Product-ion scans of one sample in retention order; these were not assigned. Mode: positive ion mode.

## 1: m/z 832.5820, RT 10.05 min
# tall [>25%]
649.519,184.072,647.500,146.984,773.505,830.566,771.497,627.538,650.524
# medium [5-25%]
774.524,648.505,651.530,772.492,95.085,628.566,626.528,91.067,829.182,341.298,185.088,489.240,828.563,646.485,829.576,650.438,776.519,339.285,147.985

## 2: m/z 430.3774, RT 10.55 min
# tall [>25%]
165.091,205.123
# medium [5-25%]
191.107,163.113,177.090,219.137,204.112,149.098,233.154,189.127,151.076,275.195,186.103,177.127,105.087,247.176,249.175,175.112,215.138,176.081,168.080,189.086,251.130
# short [<5%]
121.104,387.255,229.155,171.055,413.366

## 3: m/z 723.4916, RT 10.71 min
# tall [>25%]
551.329,495.266,607.393,663.455,608.396,552.333,496.271
# medium [5-25%]
664.459,439.205,685.438,553.336,497.274,440.208,609.396
# short [<5%]
665.461,686.442,383.143

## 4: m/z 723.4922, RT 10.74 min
# tall [>25%]
551.331,495.267,607.393,663.453,608.397,552.333,496.271
# medium [5-25%]
664.459,439.203,685.435,553.339,609.401
# short [<5%]
665.458,497.273,440.202,383.140,666.463

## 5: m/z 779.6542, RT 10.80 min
# tall [>25%]
165.091,184.072
# medium [5-25%]
577.526,359.033,665.540,146.983,299.062,599.500,637.552,357.070,303.020,351.277,666.508,137.097,169.049,325.214,115.087,335.237,476.333,342.015
# short [<5%]
313.293,372.122,504.106,223.065,723.495,149.074,449.255,641.610

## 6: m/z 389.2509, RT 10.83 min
# tall [>25%]
389.250
# medium [5-25%]
387.243,155.070,177.133,333.204
# short [<5%]
387.358,223.052

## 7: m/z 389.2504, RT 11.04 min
# tall [>25%]
389.254
# medium [5-25%]
387.237,387.275,223.120,158.098,208.144,149.025,162.038,169.035,215.128

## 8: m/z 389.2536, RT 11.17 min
# tall [>25%]
389.251,387.235
# medium [5-25%]
387.271,290.126
# short [<5%]
387.311,147.080,165.067

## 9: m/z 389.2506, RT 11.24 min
# tall [>25%]
389.252
# medium [5-25%]
387.236,387.276,387.199
# short [<5%]
178.020,163.095,123.079,329.189,285.065,297.270,228.999,111.078

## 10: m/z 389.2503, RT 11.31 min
# tall [>25%]
389.251
# medium [5-25%]
387.275,387.234,329.188,259.009,225.043,121.025,168.082,163.100
# short [<5%]
319.134

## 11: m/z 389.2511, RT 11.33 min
# tall [>25%]
389.250,387.234
# medium [5-25%]
387.264,250.169,349.276,135.081
# short [<5%]
139.073,167.036,227.043,98.983

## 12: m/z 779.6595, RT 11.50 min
# tall [>25%]
165.090
# medium [5-25%]
184.071,205.118,299.058,146.980,360.026,297.096,351.286,187.104,351.218
# short [<5%]
189.162,177.121,359.030,478.333,577.532,599.513,358.079,286.025,185.078,641.613,638.564,719.385

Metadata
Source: Mus musculus
MS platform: impact
Run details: extract: methanol-water (1:1); material: caecum tissue; method: C18 RP-UHPLC, Bruker Maxis Impact, positive ESI; health: colorectal cancer
Dataset: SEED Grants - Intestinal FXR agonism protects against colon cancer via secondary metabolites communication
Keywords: SEED Grants, Mouse, GNPS, Metabolomics
